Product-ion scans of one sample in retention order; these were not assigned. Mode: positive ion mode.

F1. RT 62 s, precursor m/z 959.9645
177.120 82; 259.026 62; 288.157 76; 411.247 69; 559.333 69; 620.775 50; 698.697 59; 779.673 56; 791.707 58; 796.126 52; 798.579 45; 802.682 53; 819.750 53; 847.934 55; 923.620 50; 952.078 50; 957.997 60; 958.198 62; 959.967 999

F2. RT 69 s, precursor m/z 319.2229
45.937 67; 116.966 64; 142.896 59; 144.940 79; 150.951 66; 162.974 999; 163.975 60; 164.802 80; 164.964 106; 164.984 72; 167.141 64; 179.984 77; 180.984 292; 181.014 73; 183.960 80; 185.004 66; 198.999 129; 215.893 84; 221.157 63; 224.911 63; 240.988 412; 241.995 122; 242.904 69; 242.980 74; 258.999 63; 270.978 66; 317.210 115; 319.224 103

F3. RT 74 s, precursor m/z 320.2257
57.938 61; 66.079 74; 105.046 77; 118.985 60; 124.166 63; 134.975 63; 162.912 64; 162.973 999; 163.974 61; 164.966 69; 168.089 61; 180.984 320; 181.158 105; 198.064 64; 198.999 102; 219.105 72; 222.960 69; 224.914 58; 226.957 66; 228.904 70; 231.120 70; 240.988 441; 241.990 60; 242.986 233; 245.058 58; 259.003 88; 262.881 60; 279.187 64

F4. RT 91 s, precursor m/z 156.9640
90.995 82; 97.967 73; 97.994 492; 98.991 77; 106.969 100; 106.999 999; 108.995 105; 115.026 84; 115.967 98; 116.006 951; 116.976 92; 117.005 207; 117.934 140; 118.001 73; 121.047 90; 124.975 98; 125.010 157; 131.054 89; 133.978 142; 134.940 77; 136.999 318; 138.960 82; 138.995 82; 139.966 74; 142.984 86; 146.007 436; 146.984 69; 147.011 89

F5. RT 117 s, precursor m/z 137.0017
82.967 115; 90.982 75; 91.054 77; 97.973 97; 97.995 399; 99.988 77; 106.999 573; 107.998 75; 108.995 102; 114.951 64; 116.004 999; 116.930 82; 116.961 75; 117.002 97; 118.003 75; 120.025 99; 120.046 104; 121.062 66; 124.973 80; 125.011 179; 127.025 77; 128.018 101; 128.968 113; 134.014 93; 134.981 124

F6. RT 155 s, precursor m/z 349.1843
168.068 76; 170.989 67; 245.946 81; 254.116 91; 255.928 82; 266.985 91; 270.984 71; 271.236 74; 283.202 64; 286.939 87; 288.928 64; 298.124 64; 309.153 64; 313.951 82; 320.880 79; 321.376 91; 326.067 64; 326.988 74; 327.196 71; 328.108 64; 328.995 71; 329.086 64; 329.859 64; 331.035 94; 334.309 89; 341.837 72; 345.356 71; 349.182 999

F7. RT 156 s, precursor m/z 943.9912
129.985 79; 204.055 71; 222.087 69; 319.218 66; 542.891 72; 561.387 67; 638.715 59; 714.633 57; 718.773 61; 723.722 57; 760.865 62; 773.173 66; 778.678 100; 781.731 97; 783.752 61; 806.114 64; 830.085 72; 850.886 72; 856.236 59; 866.669 59; 881.852 57; 897.084 57; 916.761 102; 943.992 999

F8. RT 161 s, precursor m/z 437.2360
132.980 93; 143.008 63; 161.095 61; 162.054 63; 164.039 71; 187.059 79; 223.067 72; 239.063 64; 265.106 60; 275.138 82; 280.156 76; 313.208 63; 318.738 68; 321.030 61; 331.905 79; 358.156 76; 361.323 85; 363.096 61; 366.106 77; 389.233 72; 391.081 69; 404.178 84; 410.408 69; 415.094 68; 416.868 84; 427.118 64; 435.268 74; 437.237 999

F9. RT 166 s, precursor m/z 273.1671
99.010 187; 133.103 196; 135.116 208; 144.041 212; 162.976 200; 172.107 196; 176.113 204; 177.075 187; 179.059 196; 181.078 229; 181.134 221; 194.109 187; 195.070 187; 195.938 187; 196.030 216; 196.098 674; 197.073 191; 198.114 204; 205.131 196; 225.837 225; 235.000 250; 235.045 191; 245.132 191; 256.111 350; 257.125 212; 259.992 999; 264.095 237; 273.166 812

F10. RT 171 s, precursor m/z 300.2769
67.048 75; 105.069 83; 134.060 65; 140.141 134; 150.091 65; 178.130 68; 179.035 73; 181.955 74; 196.132 70; 200.109 93; 200.147 83; 209.153 65; 219.097 119; 224.093 69; 229.112 74; 231.076 73; 235.125 65; 254.135 82; 259.051 66; 269.162 66; 280.162 65; 282.187 160; 285.121 131; 293.134 78; 297.228 83; 298.143 68; 298.191 108; 300.278 999

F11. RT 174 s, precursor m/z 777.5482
179.069 104; 181.129 133; 262.162 106; 281.073 108; 339.138 116; 348.132 124; 352.203 112; 353.074 133; 355.100 108; 363.143 168; 363.179 106; 380.215 126; 394.699 104; 405.236 104; 406.129 106; 414.096 104; 416.215 155; 418.023 126; 432.279 104; 444.245 332; 449.045 108; 497.295 131; 559.187 106; 583.082 118; 711.199 126; 714.255 160; 744.391 114; 777.548 999

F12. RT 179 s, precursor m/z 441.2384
97.939 29; 120.009 33; 177.945 29; 201.047 32; 219.065 29; 224.117 27; 237.064 28; 241.055 29; 248.174 33; 248.792 33; 258.117 39; 263.175 124; 266.184 999; 267.185 103; 292.165 28; 294.179 93; 309.142 27; 309.689 33; 314.138 59; 327.669 28; 332.677 28; 369.346 28; 372.171 28; 381.696 32; 412.258 35; 417.193 30; 439.727 28; 441.237 468

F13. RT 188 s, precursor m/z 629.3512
161.058 36; 178.124 71; 179.123 30; 223.171 26; 275.073 44; 303.180 27; 361.195 26; 363.092 45; 375.206 28; 405.226 45; 483.227 27; 497.265 69; 528.285 26; 531.279 47; 537.308 30; 568.194 36; 569.221 28; 593.586 30; 610.270 32; 610.344 158; 611.344 77; 614.211 32; 615.284 30; 626.232 42; 627.237 43; 627.291 52; 627.369 117; 629.351 999

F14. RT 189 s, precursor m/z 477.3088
110.095 224; 119.013 208; 119.082 268; 121.065 224; 123.117 208; 161.133 216; 177.136 201; 218.117 606; 219.121 228; 226.136 244; 246.109 570; 247.114 307; 251.136 236; 273.111 208; 279.177 220; 290.119 205; 302.827 240; 319.176 216; 321.130 216; 359.196 999; 360.197 220; 437.721 205; 455.245 205; 457.277 201; 472.264 205; 474.286 299; 475.314 287; 477.316 704

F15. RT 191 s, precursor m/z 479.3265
117.067 27; 119.089 43; 186.127 104; 213.136 28; 227.154 57; 240.160 27; 241.185 30; 247.121 38; 267.185 94; 268.191 37; 276.096 29; 291.968 33; 300.176 30; 356.099 30; 359.198 96; 360.210 47; 361.197 29; 398.283 32; 400.063 27; 415.196 28; 423.262 37; 433.145 31; 433.196 27; 443.005 27; 462.315 38; 463.324 50; 477.304 81; 479.327 999

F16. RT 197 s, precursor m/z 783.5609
121.102 110; 131.065 97; 148.099 105; 159.066 95; 173.103 114; 180.027 103; 201.163 103; 243.121 128; 252.099 114; 306.150 95; 313.021 99; 313.166 95; 360.268 116; 379.150 108; 401.198 97; 423.141 103; 431.204 97; 444.245 174; 478.217 105; 513.222 99; 533.007 120; 582.779 101; 583.300 116; 704.295 114; 723.454 97; 781.268 147; 781.446 105; 783.559 999

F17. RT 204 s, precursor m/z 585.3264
139.004 96; 147.035 98; 149.018 89; 159.093 115; 203.070 93; 218.110 111; 226.127 91; 235.101 104; 235.162 94; 262.068 94; 263.194 94; 294.220 100; 303.052 121; 329.227 93; 331.086 123; 332.100 104; 336.208 98; 343.202 96; 379.928 106; 401.274 93; 456.244 102; 465.722 91; 511.035 102; 561.783 102; 582.295 94; 583.296 351; 583.420 119; 585.326 999

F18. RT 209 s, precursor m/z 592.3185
95.084 67; 124.015 67; 147.061 114; 161.063 96; 166.049 270; 205.054 77; 209.110 73; 209.156 64; 248.171 82; 279.132 305; 299.687 68; 304.051 65; 318.212 80; 378.199 449; 379.205 211; 404.258 72; 418.515 85; 467.192 67; 493.329 107; 500.245 68; 520.298 124; 520.582 75; 521.305 144; 522.275 89; 551.167 71; 573.324 71; 590.285 437; 592.320 999

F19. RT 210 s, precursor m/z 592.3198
165.165 36; 166.048 106; 167.057 37; 182.944 37; 197.155 37; 244.140 38; 261.120 143; 279.136 89; 280.134 38; 290.090 38; 314.259 36; 378.200 185; 379.206 105; 390.239 48; 440.499 42; 520.297 83; 522.238 51; 524.263 37; 526.173 36; 544.134 39; 545.310 38; 567.202 38; 572.190 44; 581.334 38; 589.306 111; 590.280 582; 590.513 52; 592.320 999

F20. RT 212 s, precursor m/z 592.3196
161.060 51; 163.084 29; 166.047 81; 168.027 28; 175.012 36; 181.086 37; 241.135 34; 279.129 155; 280.136 30; 290.039 34; 294.131 30; 295.139 29; 333.662 33; 348.140 28; 368.177 28; 378.201 314; 379.204 105; 380.174 41; 514.628 30; 520.300 148; 520.956 37; 521.293 37; 531.644 29; 589.299 28; 590.205 49; 590.285 244; 590.507 35; 592.323 999

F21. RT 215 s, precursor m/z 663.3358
133.101 30; 161.060 410; 161.100 32; 162.062 45; 214.088 31; 246.154 41; 248.169 39; 252.112 31; 268.161 29; 274.145 144; 275.141 44; 305.183 49; 385.181 29; 391.222 32; 404.256 214; 405.262 64; 426.236 124; 427.237 34; 444.239 39; 445.257 51; 493.298 31; 527.626 29; 532.235 38; 538.355 37; 591.218 36; 596.791 30; 619.174 30; 663.336 999

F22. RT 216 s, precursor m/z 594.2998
121.955 105; 137.941 137; 158.958 111; 166.049 260; 167.125 109; 253.096 111; 253.150 127; 254.132 105; 263.095 137; 279.136 325; 311.212 135; 339.156 115; 378.202 450; 379.206 129; 380.182 327; 395.243 137; 406.983 105; 411.686 127; 449.747 131; 450.252 115; 464.262 113; 467.262 125; 514.379 107; 520.294 250; 583.755 107; 591.308 131; 592.317 387; 594.299 999

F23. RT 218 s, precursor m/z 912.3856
145.103 79; 148.084 76; 200.111 76; 247.040 77; 253.226 99; 258.197 77; 298.193 82; 313.074 74; 320.866 89; 333.193 82; 368.685 82; 385.144 107; 385.215 99; 398.182 76; 506.290 72; 621.241 74; 623.437 120; 624.320 76; 628.275 82; 637.378 112; 681.781 80; 815.453 76; 871.021 85; 884.396 107; 893.325 90; 909.428 89; 909.556 77; 912.384 999

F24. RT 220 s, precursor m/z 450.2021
91.049 52; 97.994 62; 111.085 54; 139.075 51; 164.098 65; 181.024 51; 184.044 86; 185.123 83; 214.113 52; 233.139 64; 248.099 52; 262.165 52; 289.175 54; 299.204 177; 299.703 93; 308.208 77; 308.240 62; 308.704 59; 309.171 145; 312.848 52; 327.181 130; 345.195 66; 355.186 52; 397.312 53; 405.201 136; 406.203 73; 422.220 52; 450.200 999

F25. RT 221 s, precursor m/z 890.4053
224.081 227; 285.102 129; 302.131 196; 303.131 113; 321.139 669; 322.143 175; 323.150 155; 330.116 139; 349.130 199; 351.152 156; 352.195 93; 403.229 100; 414.210 94; 420.206 153; 434.226 129; 437.208 98; 448.204 594; 450.203 108; 464.196 137; 468.272 106; 509.830 105; 561.283 177; 562.298 130; 621.454 93; 721.694 100; 742.784 124; 749.321 137; 890.403 999

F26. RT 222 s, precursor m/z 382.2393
111.123 110; 124.061 93; 166.061 106; 169.068 95; 203.061 89; 223.093 100; 233.112 97; 236.130 114; 243.100 132; 249.068 91; 260.142 100; 260.195 183; 295.158 91; 297.104 89; 303.849 116; 310.877 102; 318.241 128; 331.230 102; 336.124 97; 339.111 104; 340.660 95; 341.119 89; 344.192 100; 355.164 112; 379.254 104; 380.191 102; 380.239 349; 382.237 999

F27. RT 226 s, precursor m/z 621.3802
128.055 80; 134.820 85; 135.080 84; 166.069 100; 187.225 77; 188.972 79; 192.102 225; 194.070 77; 249.181 77; 251.120 82; 312.229 87; 332.859 85; 333.205 319; 334.205 105; 337.161 97; 386.916 93; 393.140 85; 451.189 84; 457.485 79; 460.295 84; 465.181 85; 479.737 85; 498.803 79; 583.207 84; 583.452 84; 588.723 98; 619.284 116; 621.383 999

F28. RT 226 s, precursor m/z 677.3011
103.067 68; 135.113 67; 165.959 77; 185.044 75; 224.070 71; 229.085 71; 311.105 77; 353.171 72; 353.261 72; 375.214 67; 412.717 67; 437.193 219; 447.486 75; 449.264 79; 458.193 134; 463.259 67; 510.208 78; 551.281 68; 555.289 116; 556.298 105; 557.992 68; 570.268 78; 583.288 78; 590.278 71; 648.293 82; 649.261 96; 674.297 74; 677.299 999

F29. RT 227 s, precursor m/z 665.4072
120.099 68; 140.070 72; 153.091 61; 161.059 100; 179.104 58; 244.202 63; 246.143 57; 248.174 61; 248.936 57; 274.145 65; 297.221 58; 368.207 63; 369.212 61; 377.181 68; 380.169 64; 426.230 84; 519.724 59; 527.343 63; 528.321 66; 569.323 60; 587.155 77; 604.131 60; 612.299 69; 629.723 63; 652.831 74; 663.275 96; 663.336 267; 665.406 999

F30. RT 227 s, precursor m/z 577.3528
134.107 62; 154.968 66; 162.087 78; 198.079 74; 234.055 69; 265.112 68; 265.171 62; 271.988 61; 278.203 62; 285.084 61; 309.104 72; 328.205 63; 329.131 62; 333.205 169; 334.199 65; 354.275 66; 375.191 62; 409.174 74; 426.176 63; 443.143 72; 460.214 74; 484.821 87; 493.028 68; 506.201 78; 508.258 79; 552.345 105; 575.289 62; 577.356 999

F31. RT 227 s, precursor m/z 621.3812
105.895 69; 135.083 88; 164.111 77; 171.028 70; 188.846 64; 192.102 97; 192.129 74; 196.135 103; 221.109 84; 253.165 65; 283.102 70; 332.209 70; 334.209 69; 335.171 64; 396.670 64; 406.241 64; 418.092 70; 457.200 66; 464.254 70; 469.112 74; 474.217 66; 497.276 62; 511.243 81; 568.079 82; 580.293 82; 589.008 72; 612.816 89; 621.378 999

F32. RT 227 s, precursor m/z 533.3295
143.184 111; 174.037 88; 184.041 93; 195.122 97; 199.104 99; 253.214 97; 271.220 111; 287.148 92; 317.077 88; 340.168 105; 341.123 90; 354.155 88; 375.203 118; 380.173 105; 380.685 116; 386.677 97; 405.126 88; 408.482 130; 424.715 95; 424.862 92; 426.480 114; 467.161 99; 470.121 105; 475.158 88; 505.785 88; 506.147 103; 531.281 151; 533.330 999

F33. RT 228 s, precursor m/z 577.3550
116.074 30; 149.059 30; 153.934 28; 154.809 30; 203.186 31; 207.120 32; 210.144 32; 213.057 28; 217.061 30; 257.989 32; 305.135 29; 312.194 31; 333.203 47; 342.164 33; 363.107 30; 391.774 28; 419.220 40; 419.277 31; 430.167 29; 436.880 35; 459.297 31; 460.315 28; 494.173 36; 500.165 31; 547.952 29; 574.304 30; 574.372 36; 577.356 999

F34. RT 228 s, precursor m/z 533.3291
136.929 56; 139.101 64; 155.070 55; 169.175 51; 228.164 60; 230.143 48; 241.203 47; 243.996 47; 251.067 52; 255.183 48; 268.229 51; 270.182 51; 271.226 48; 274.036 51; 287.158 79; 310.137 52; 333.218 55; 363.395 62; 388.158 54; 389.712 64; 440.695 54; 442.146 53; 474.052 52; 478.243 56; 515.147 51; 526.739 64; 531.675 51; 533.329 999

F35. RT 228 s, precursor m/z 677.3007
166.041 62; 184.038 65; 231.032 61; 232.960 61; 244.139 81; 263.140 59; 437.191 290; 438.194 94; 460.073 65; 472.666 72; 485.246 59; 491.964 72; 497.244 61; 498.190 61; 555.300 93; 583.294 83; 584.226 62; 585.665 59; 590.262 59; 603.354 63; 614.755 62; 616.393 97; 619.981 68; 649.263 70; 651.270 61; 662.129 62; 673.415 80; 677.299 999

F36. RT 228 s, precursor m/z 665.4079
118.963 85; 144.117 87; 161.060 342; 188.969 83; 201.075 81; 220.128 87; 233.106 94; 266.979 83; 273.180 85; 293.131 89; 319.057 81; 327.186 87; 331.173 90; 335.154 83; 355.194 85; 359.197 81; 428.056 90; 437.211 89; 441.155 140; 505.221 85; 519.606 92; 521.277 83; 529.182 85; 537.197 87; 554.197 87; 604.180 87; 663.332 602; 665.404 999

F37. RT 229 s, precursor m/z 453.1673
125.099 46; 141.056 46; 176.154 48; 177.141 53; 179.145 58; 181.069 46; 183.062 49; 189.160 50; 218.061 94; 230.995 47; 234.106 46; 256.068 48; 276.165 55; 330.276 85; 331.980 56; 359.275 60; 364.732 49; 377.188 110; 377.286 46; 388.220 51; 391.190 63; 408.076 47; 409.189 46; 420.059 46; 424.521 50; 451.217 58; 451.355 46; 453.166 999

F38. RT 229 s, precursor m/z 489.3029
108.089 76; 130.062 67; 135.028 51; 150.096 60; 152.038 62; 164.072 54; 201.038 49; 222.161 51; 223.058 60; 308.187 51; 312.094 95; 330.104 49; 357.274 58; 361.190 55; 365.165 52; 373.111 49; 385.222 50; 388.691 49; 400.181 56; 403.689 72; 405.887 62; 415.150 62; 416.709 55; 425.182 65; 453.221 52; 481.111 82; 487.337 50; 489.304 999

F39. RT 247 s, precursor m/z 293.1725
83.922 47; 137.099 81; 141.089 47; 149.094 72; 155.107 46; 160.134 106; 165.168 60; 189.078 55; 198.927 49; 207.897 49; 211.074 47; 215.192 51; 236.096 47; 238.056 59; 241.107 55; 248.795 47; 250.084 56; 261.154 52; 262.150 48; 273.219 69; 274.188 51; 275.206 57; 276.073 49; 277.215 137; 285.116 48; 291.151 107; 291.194 237; 293.173 999

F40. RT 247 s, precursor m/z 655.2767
112.088 109; 377.252 109; 385.230 111; 394.900 128; 414.085 126; 481.749 126; 492.218 128; 503.241 111; 505.238 122; 521.209 162; 535.241 265; 540.231 184; 551.210 113; 553.214 181; 567.232 135; 567.275 184; 568.240 245; 569.231 124; 577.711 130; 591.293 130; 592.304 122; 608.258 111; 609.267 117; 611.303 158; 640.240 169; 646.287 122; 653.271 344; 655.277 999

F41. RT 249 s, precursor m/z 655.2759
116.078 142; 171.041 118; 190.889 120; 255.250 120; 343.126 180; 460.052 120; 477.230 122; 489.236 126; 517.261 153; 518.282 134; 522.841 124; 533.218 163; 539.233 136; 550.229 157; 553.191 279; 563.265 155; 565.256 159; 566.277 124; 568.235 204; 569.232 126; 591.299 239; 594.245 126; 611.281 196; 636.287 132; 645.624 120; 646.596 122; 653.296 712; 655.275 999

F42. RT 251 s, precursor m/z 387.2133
63.978 93; 133.114 98; 153.052 118; 163.071 131; 189.089 118; 203.101 124; 205.084 211; 206.090 171; 211.890 93; 229.119 377; 233.118 95; 245.115 387; 246.121 149; 269.153 150; 292.106 108; 299.163 116; 300.169 619; 301.171 153; 317.180 142; 341.172 881; 342.176 127; 359.879 98; 369.197 176; 370.213 113; 385.194 168; 385.210 122; 385.249 193; 387.211 999

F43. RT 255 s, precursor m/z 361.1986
54.985 88; 86.958 82; 134.001 92; 149.056 88; 166.095 93; 196.030 82; 197.102 82; 220.145 150; 221.115 313; 235.136 103; 239.119 92; 239.152 88; 244.109 84; 267.135 97; 275.166 90; 276.171 229; 276.914 106; 277.136 88; 280.206 115; 303.128 84; 303.191 105; 315.152 185; 317.177 167; 328.197 97; 333.135 95; 346.675 115; 359.219 224; 361.198 999

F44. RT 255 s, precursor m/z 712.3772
161.058 90; 189.139 82; 223.132 94; 251.206 87; 286.103 178; 287.135 82; 293.152 99; 322.151 82; 328.217 104; 345.242 96; 351.207 96; 361.142 84; 378.200 82; 380.213 114; 387.214 116; 399.187 174; 400.192 111; 420.995 87; 479.703 87; 492.312 108; 498.254 559; 499.261 97; 500.259 147; 564.329 125; 640.358 348; 641.358 167; 695.402 89; 712.376 999

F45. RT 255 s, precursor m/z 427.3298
123.092 86; 135.095 75; 144.005 97; 145.058 101; 149.103 84; 152.143 79; 153.175 74; 173.148 92; 181.847 87; 193.172 195; 234.207 77; 235.177 106; 244.180 82; 298.166 77; 305.931 87; 309.983 97; 315.198 77; 329.913 82; 343.075 80; 348.653 92; 349.196 397; 350.208 156; 357.117 86; 365.177 92; 370.146 86; 397.276 80; 425.255 92; 427.334 999

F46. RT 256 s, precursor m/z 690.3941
49.949 67; 140.145 69; 188.103 60; 201.050 78; 218.118 677; 219.121 209; 229.097 60; 241.133 57; 246.113 525; 306.151 55; 359.195 999; 360.038 59; 360.198 286; 361.203 113; 370.208 61; 371.215 69; 373.051 63; 381.227 69; 411.094 58; 420.146 63; 440.274 60; 446.300 67; 455.929 59; 514.592 60; 563.298 67; 586.167 58; 686.816 58; 690.393 286

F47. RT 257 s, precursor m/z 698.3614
237.115 40; 286.104 62; 336.184 72; 339.185 39; 345.202 47; 361.201 81; 362.213 42; 363.215 44; 364.181 39; 364.677 51; 379.208 87; 380.213 70; 385.173 95; 435.060 46; 452.518 37; 478.291 41; 484.238 320; 485.241 143; 498.249 58; 501.211 47; 539.631 39; 550.312 38; 551.345 41; 605.678 38; 626.342 115; 627.353 59; 695.969 42; 698.360 999

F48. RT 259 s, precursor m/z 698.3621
106.083 43; 140.067 37; 165.091 34; 217.199 34; 253.118 36; 286.103 62; 336.191 37; 345.203 53; 359.199 54; 361.193 52; 379.204 113; 381.185 40; 385.174 227; 387.174 42; 387.672 41; 389.190 38; 442.033 37; 484.241 282; 485.242 181; 499.273 53; 507.290 34; 508.016 38; 550.308 53; 595.076 39; 626.339 116; 627.344 91; 641.722 36; 698.360 999

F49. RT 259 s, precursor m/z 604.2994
73.950 76; 161.059 698; 163.062 92; 166.046 164; 171.108 79; 180.168 94; 186.091 71; 193.095 80; 204.103 70; 272.125 77; 274.144 76; 275.703 79; 321.141 74; 359.205 85; 364.660 73; 378.203 148; 382.217 71; 399.227 71; 426.242 79; 427.229 95; 429.763 77; 454.180 70; 498.195 71; 508.829 80; 517.752 97; 541.755 70; 602.342 98; 604.300 999

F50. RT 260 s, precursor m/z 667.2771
161.055 90; 204.067 113; 243.149 105; 254.145 103; 277.185 99; 285.135 88; 309.205 90; 329.266 90; 338.024 90; 347.216 138; 359.215 95; 363.213 148; 406.181 101; 424.141 97; 427.990 88; 450.218 99; 457.792 95; 473.238 95; 476.202 125; 498.246 123; 499.284 115; 548.220 107; 551.186 154; 579.261 127; 635.229 90; 644.589 88; 652.260 195; 667.275 999

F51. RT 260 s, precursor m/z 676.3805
64.987 82; 97.100 87; 137.913 98; 150.060 97; 153.056 79; 163.102 79; 190.124 82; 215.171 84; 218.117 645; 219.124 120; 221.115 80; 237.085 92; 246.112 999; 248.116 80; 265.161 79; 332.207 709; 333.210 199; 345.177 346; 346.190 90; 359.198 354; 360.196 167; 369.052 90; 431.274 221; 432.270 100; 444.254 395; 529.333 79; 614.735 98; 676.381 691

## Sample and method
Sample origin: Cyanobacteria
Instrument: maXis
Preparation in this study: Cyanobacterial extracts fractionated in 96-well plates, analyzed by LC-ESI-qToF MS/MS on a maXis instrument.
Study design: A library of chromatographic fractions from cyanobacteria collections was profiled by LC-MS/MS for molecular networking and natural product discovery. Runs are plate-well fractions plus DMSO and solvent blanks; no treatment comparison is designed.
Method: LC-ESI-qToF MS/MS, maXis
Title: Cyanobacteria
Repository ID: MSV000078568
